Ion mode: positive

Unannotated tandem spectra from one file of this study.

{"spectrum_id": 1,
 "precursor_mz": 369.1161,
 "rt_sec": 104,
 "mzs": [369.1165],
 "intensities": [100]}

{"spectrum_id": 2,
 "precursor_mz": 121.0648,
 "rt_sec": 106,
 "mzs": [121.0648],
 "intensities": [100]}

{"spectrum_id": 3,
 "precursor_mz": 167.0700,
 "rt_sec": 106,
 "mzs": [167.0700],
 "intensities": [100]}

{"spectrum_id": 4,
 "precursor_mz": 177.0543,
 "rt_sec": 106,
 "mzs": [177.0543],
 "intensities": [100]}

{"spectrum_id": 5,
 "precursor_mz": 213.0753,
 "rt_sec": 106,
 "mzs": [213.0753],
 "intensities": [100]}

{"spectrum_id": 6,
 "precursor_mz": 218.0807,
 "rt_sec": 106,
 "mzs": [218.0806],
 "intensities": [100]}

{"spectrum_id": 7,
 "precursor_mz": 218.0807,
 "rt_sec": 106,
 "mzs": [56.0470, 78.8779, 96.9424, 144.0808, 159.9467, 172.0751, 200.0695, 218.0806],
 "intensities": [7, 6, 13, 9, 7, 20, 8, 100]}

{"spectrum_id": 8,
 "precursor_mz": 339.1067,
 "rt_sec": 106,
 "mzs": [339.1068],
 "intensities": [100]}

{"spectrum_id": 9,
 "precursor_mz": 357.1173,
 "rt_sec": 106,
 "mzs": [357.1172],
 "intensities": [100]}

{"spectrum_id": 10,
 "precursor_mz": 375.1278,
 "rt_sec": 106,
 "mzs": [375.1278],
 "intensities": [100]}

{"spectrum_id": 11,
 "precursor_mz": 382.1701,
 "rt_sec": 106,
 "mzs": [382.1701],
 "intensities": [100]}

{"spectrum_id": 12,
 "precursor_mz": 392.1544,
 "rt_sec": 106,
 "mzs": [392.1544],
 "intensities": [100]}

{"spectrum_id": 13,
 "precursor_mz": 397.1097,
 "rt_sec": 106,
 "mzs": [397.1096],
 "intensities": [100]}

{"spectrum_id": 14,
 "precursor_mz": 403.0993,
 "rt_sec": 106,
 "mzs": [403.0992],
 "intensities": [100]}

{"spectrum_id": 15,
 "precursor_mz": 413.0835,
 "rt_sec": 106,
 "mzs": [413.0835],
 "intensities": [100]}

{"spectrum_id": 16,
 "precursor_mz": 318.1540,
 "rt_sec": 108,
 "mzs": [318.1531],
 "intensities": [100]}

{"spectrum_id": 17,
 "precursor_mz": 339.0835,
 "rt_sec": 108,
 "mzs": [337.0876, 339.0827],
 "intensities": [4, 100]}

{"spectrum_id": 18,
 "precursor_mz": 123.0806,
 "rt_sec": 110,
 "mzs": [123.0806],
 "intensities": [100]}

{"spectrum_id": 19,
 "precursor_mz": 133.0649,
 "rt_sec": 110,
 "mzs": [133.0649],
 "intensities": [100]}

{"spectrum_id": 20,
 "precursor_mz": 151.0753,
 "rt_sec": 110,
 "mzs": [151.0754],
 "intensities": [100]}

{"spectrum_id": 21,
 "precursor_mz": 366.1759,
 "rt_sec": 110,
 "mzs": [366.1759],
 "intensities": [100]}

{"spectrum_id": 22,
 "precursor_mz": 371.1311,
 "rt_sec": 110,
 "mzs": [371.1311],
 "intensities": [100]}

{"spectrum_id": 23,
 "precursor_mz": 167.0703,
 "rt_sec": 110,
 "mzs": [167.0702],
 "intensities": [100]}

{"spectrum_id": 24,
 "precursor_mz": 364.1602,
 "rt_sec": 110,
 "mzs": [364.1601],
 "intensities": [100]}

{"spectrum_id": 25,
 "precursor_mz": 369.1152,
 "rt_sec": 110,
 "mzs": [369.1154],
 "intensities": [100]}

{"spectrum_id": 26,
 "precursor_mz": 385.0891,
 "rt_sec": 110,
 "mzs": [385.0893],
 "intensities": [100]}

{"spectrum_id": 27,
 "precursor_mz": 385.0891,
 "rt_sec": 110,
 "mzs": [77.9282, 96.9449, 160.0036, 220.8992, 238.1182, 242.1550, 385.0871],
 "intensities": [12, 50, 14, 13, 12, 13, 100]}

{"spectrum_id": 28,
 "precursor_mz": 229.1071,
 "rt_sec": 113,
 "mzs": [229.1071],
 "intensities": [100]}

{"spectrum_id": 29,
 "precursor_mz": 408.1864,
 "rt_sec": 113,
 "mzs": [408.1866],
 "intensities": [100]}

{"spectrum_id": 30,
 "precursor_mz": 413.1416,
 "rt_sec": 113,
 "mzs": [413.1418],
 "intensities": [100]}

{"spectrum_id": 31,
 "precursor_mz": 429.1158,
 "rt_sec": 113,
 "mzs": [429.1159],
 "intensities": [100]}

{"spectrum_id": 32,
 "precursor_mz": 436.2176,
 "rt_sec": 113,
 "mzs": [436.2177],
 "intensities": [100]}

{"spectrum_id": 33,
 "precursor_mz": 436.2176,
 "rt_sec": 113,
 "mzs": [87.0783, 94.0751, 96.9456, 143.0085, 167.0690, 279.2242, 313.8895],
 "intensities": [35, 34, 100, 37, 45, 36, 40]}

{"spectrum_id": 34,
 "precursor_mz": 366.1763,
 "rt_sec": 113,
 "mzs": [366.1762],
 "intensities": [100]}

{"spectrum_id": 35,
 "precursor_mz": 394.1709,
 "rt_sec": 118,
 "mzs": [394.1705],
 "intensities": [100]}

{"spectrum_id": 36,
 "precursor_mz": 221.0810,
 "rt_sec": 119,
 "mzs": [221.0811],
 "intensities": [100]}

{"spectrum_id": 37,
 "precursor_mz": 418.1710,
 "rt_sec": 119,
 "mzs": [418.1713],
 "intensities": [100]}

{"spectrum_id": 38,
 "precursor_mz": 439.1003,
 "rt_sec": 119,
 "mzs": [439.1006],
 "intensities": [100]}

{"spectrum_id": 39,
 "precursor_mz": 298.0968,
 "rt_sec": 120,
 "mzs": [298.0966],
 "intensities": [100]}

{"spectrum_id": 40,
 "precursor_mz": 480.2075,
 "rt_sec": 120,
 "mzs": [480.2076],
 "intensities": [100]}

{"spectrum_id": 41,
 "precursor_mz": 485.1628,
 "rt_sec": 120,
 "mzs": [485.1627],
 "intensities": [100]}

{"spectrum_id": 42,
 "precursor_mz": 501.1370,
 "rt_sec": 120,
 "mzs": [501.1368],
 "intensities": [100]}

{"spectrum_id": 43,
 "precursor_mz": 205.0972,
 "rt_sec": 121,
 "mzs": [205.0973],
 "intensities": [100]}

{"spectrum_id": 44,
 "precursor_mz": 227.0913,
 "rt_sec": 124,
 "mzs": [227.0912],
 "intensities": [100]}

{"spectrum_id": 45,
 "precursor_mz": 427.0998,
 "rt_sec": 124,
 "mzs": [427.0997],
 "intensities": [100]}

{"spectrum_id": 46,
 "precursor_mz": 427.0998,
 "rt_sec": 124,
 "mzs": [72.9387, 96.9450, 237.9947, 427.0973],
 "intensities": [50, 100, 27, 43]}

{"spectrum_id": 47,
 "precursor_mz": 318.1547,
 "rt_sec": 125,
 "mzs": [318.1548],
 "intensities": [100]}

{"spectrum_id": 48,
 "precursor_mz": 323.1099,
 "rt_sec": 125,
 "mzs": [323.1100],
 "intensities": [100]}

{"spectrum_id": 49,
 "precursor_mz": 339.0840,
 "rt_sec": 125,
 "mzs": [339.0842],
 "intensities": [100]}

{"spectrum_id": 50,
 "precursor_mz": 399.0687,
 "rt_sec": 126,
 "mzs": [399.0686],
 "intensities": [100]}

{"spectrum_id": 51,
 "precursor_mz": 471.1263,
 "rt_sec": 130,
 "mzs": [471.1265],
 "intensities": [100]}

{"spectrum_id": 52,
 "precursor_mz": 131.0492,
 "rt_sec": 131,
 "mzs": [126.0550, 131.0492],
 "intensities": [2, 100]}

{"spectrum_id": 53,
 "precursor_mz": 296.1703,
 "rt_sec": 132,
 "mzs": [296.1704],
 "intensities": [100]}

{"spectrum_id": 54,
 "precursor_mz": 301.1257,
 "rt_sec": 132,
 "mzs": [301.1257],
 "intensities": [100]}

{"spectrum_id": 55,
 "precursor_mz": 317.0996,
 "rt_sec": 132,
 "mzs": [317.0996],
 "intensities": [100]}

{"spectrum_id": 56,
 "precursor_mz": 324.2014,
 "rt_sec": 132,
 "mzs": [324.2015],
 "intensities": [100]}

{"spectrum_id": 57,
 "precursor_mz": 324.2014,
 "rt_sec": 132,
 "mzs": [61.0721, 73.0231, 73.0265, 96.9423, 138.8595],
 "intensities": [22, 33, 25, 100, 23]}

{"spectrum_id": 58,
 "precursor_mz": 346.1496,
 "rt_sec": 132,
 "mzs": [346.1496],
 "intensities": [100]}

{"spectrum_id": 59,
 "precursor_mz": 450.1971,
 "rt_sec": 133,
 "mzs": [450.1970],
 "intensities": [100]}

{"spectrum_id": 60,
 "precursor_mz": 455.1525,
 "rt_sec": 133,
 "mzs": [455.1523],
 "intensities": [100]}

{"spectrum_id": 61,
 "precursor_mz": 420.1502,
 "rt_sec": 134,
 "mzs": [420.1508],
 "intensities": [100]}

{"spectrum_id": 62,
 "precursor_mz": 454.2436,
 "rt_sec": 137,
 "mzs": [454.2440],
 "intensities": [100]}

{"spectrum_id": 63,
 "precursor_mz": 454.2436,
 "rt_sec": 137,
 "mzs": [70.0658, 98.0967, 454.2430],
 "intensities": [5, 100, 32]}

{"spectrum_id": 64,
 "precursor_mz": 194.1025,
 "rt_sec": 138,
 "mzs": [194.1024],
 "intensities": [100]}

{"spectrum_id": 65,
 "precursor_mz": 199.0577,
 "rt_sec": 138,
 "mzs": [199.0577],
 "intensities": [100]}

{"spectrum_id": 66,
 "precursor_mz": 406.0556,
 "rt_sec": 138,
 "mzs": [404.0606, 406.0556],
 "intensities": [7, 100]}

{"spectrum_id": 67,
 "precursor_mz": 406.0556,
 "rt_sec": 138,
 "mzs": [73.8953, 96.9437, 159.0101, 170.9730, 176.0134, 262.0865, 272.0706, 298.0496, 316.0613, 334.0704],
 "intensities": [33, 71, 37, 35, 34, 100, 60, 91, 44, 50]}

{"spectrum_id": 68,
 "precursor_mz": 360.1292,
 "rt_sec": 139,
 "mzs": [360.1293],
 "intensities": [100]}

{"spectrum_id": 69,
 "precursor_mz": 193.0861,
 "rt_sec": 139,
 "mzs": [193.0865],
 "intensities": [100]}

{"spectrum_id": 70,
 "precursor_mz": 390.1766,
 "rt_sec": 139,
 "mzs": [390.1768],
 "intensities": [100]}

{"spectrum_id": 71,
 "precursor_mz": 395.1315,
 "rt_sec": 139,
 "mzs": [395.1322],
 "intensities": [100]}

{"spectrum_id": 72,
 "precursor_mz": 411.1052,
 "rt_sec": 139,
 "mzs": [411.1062],
 "intensities": [100]}

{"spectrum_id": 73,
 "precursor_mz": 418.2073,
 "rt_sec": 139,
 "mzs": [418.2081],
 "intensities": [100]}

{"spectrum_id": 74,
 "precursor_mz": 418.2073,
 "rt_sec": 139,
 "mzs": [51.5232, 54.1435, 60.4678, 96.9421, 128.5742, 153.9909, 237.7090, 325.4420],
 "intensities": [100, 63, 74, 95, 63, 71, 84, 86]}

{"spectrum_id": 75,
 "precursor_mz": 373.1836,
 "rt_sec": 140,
 "mzs": [373.1837],
 "intensities": [100]}

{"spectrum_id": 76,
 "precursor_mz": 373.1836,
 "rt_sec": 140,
 "mzs": [66.0645, 71.9584, 77.9848, 96.9400, 96.9454, 154.1667, 160.1968, 373.1833],
 "intensities": [3, 3, 3, 3, 4, 3, 3, 100]}

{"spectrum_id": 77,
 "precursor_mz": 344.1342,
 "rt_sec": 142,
 "mzs": [344.1343],
 "intensities": [100]}

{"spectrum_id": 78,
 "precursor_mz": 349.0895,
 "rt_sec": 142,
 "mzs": [349.0895],
 "intensities": [100]}

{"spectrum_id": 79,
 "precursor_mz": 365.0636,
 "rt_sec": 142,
 "mzs": [365.0636],
 "intensities": [100]}

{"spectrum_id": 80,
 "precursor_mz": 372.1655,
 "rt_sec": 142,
 "mzs": [371.1697, 372.1654],
 "intensities": [3, 100]}

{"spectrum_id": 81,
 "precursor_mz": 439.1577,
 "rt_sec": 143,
 "mzs": [439.1574],
 "intensities": [100]}

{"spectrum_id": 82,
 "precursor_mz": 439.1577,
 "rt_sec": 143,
 "mzs": [96.9439, 168.8762, 199.9383, 212.2627, 439.1573],
 "intensities": [12, 6, 7, 7, 100]}

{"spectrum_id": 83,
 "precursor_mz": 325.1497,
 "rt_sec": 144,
 "mzs": [325.1499],
 "intensities": [100]}

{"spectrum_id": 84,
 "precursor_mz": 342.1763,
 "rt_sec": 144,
 "mzs": [342.1765],
 "intensities": [100]}

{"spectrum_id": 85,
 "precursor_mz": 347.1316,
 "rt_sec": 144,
 "mzs": [347.1318],
 "intensities": [100]}

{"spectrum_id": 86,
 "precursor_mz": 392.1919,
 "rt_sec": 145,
 "mzs": [392.1922],
 "intensities": [100]}

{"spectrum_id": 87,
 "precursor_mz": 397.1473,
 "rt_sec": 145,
 "mzs": [397.1477],
 "intensities": [100]}

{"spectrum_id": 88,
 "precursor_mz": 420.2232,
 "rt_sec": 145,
 "mzs": [420.2235],
 "intensities": [100]}

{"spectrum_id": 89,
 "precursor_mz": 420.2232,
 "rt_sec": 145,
 "mzs": [96.9406, 96.9470, 213.1126, 248.1396, 349.9509],
 "intensities": [100, 68, 53, 37, 37]}

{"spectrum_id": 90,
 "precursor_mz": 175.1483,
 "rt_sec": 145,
 "mzs": [175.1481],
 "intensities": [100]}

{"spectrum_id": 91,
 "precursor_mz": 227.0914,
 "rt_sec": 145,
 "mzs": [227.0914],
 "intensities": [100]}

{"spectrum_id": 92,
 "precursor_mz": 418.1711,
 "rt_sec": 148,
 "mzs": [418.1710],
 "intensities": [100]}

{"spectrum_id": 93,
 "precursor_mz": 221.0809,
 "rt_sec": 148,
 "mzs": [221.0810],
 "intensities": [100]}

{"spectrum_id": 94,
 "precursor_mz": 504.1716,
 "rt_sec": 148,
 "mzs": [504.1716],
 "intensities": [100]}

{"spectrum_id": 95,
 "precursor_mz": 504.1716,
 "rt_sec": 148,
 "mzs": [71.9588, 96.9417, 143.0493, 161.0595, 175.0756, 176.1231, 179.0714, 203.0706, 221.0809],
 "intensities": [5, 9, 15, 85, 44, 6, 12, 8, 100]}

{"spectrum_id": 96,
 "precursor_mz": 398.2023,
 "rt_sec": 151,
 "mzs": [398.2025],
 "intensities": [100]}

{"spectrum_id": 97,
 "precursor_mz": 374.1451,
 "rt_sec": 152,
 "mzs": [374.1450],
 "intensities": [100]}

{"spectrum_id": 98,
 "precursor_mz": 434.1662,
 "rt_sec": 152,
 "mzs": [434.1662],
 "intensities": [100]}

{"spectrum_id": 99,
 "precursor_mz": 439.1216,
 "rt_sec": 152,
 "mzs": [439.1216],
 "intensities": [100]}

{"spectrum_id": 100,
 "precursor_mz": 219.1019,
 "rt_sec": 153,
 "mzs": [219.1018],
 "intensities": [100]}

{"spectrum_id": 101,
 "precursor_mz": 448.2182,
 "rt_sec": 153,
 "mzs": [448.2183],
 "intensities": [100]}

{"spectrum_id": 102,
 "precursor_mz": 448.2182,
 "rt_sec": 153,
 "mzs": [59.9059, 67.8952, 96.9428, 448.2182],
 "intensities": [18, 16, 100, 45]}

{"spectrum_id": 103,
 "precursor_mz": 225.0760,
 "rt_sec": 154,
 "mzs": [225.0759],
 "intensities": [100]}

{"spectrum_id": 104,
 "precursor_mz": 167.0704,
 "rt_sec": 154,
 "mzs": [163.0753, 167.0703],
 "intensities": [3, 100]}

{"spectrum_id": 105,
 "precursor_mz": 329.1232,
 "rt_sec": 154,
 "mzs": [329.1229],
 "intensities": [100]}

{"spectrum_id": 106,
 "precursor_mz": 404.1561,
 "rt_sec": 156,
 "mzs": [404.1561],
 "intensities": [100]}

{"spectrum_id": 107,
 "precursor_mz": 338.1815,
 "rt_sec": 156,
 "mzs": [338.1816],
 "intensities": [100]}

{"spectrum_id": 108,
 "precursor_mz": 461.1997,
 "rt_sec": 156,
 "mzs": [461.2001],
 "intensities": [100]}

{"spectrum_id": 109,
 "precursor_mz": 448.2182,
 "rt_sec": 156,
 "mzs": [448.2184],
 "intensities": [100]}

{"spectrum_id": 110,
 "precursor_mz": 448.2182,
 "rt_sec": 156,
 "mzs": [60.8894, 65.9247, 73.1067, 96.9444, 138.1420, 350.9962],
 "intensities": [15, 15, 15, 100, 18, 17]}

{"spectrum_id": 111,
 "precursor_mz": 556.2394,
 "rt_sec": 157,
 "mzs": [556.2394],
 "intensities": [100]}

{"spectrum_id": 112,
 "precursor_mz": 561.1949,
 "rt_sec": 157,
 "mzs": [561.1949],
 "intensities": [100]}

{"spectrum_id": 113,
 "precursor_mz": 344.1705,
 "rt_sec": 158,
 "mzs": [344.1707],
 "intensities": [100]}

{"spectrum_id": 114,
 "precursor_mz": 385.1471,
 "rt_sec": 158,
 "mzs": [385.1473],
 "intensities": [100]}

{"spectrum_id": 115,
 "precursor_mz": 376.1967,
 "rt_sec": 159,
 "mzs": [372.2022, 376.1968],
 "intensities": [14, 100]}

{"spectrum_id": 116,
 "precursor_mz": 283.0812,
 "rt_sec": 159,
 "mzs": [283.0813],
 "intensities": [100]}

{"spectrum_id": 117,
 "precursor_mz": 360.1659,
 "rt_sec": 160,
 "mzs": [359.1702, 360.1654],
 "intensities": [5, 100]}

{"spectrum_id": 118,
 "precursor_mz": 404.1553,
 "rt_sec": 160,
 "mzs": [404.1550],
 "intensities": [100]}
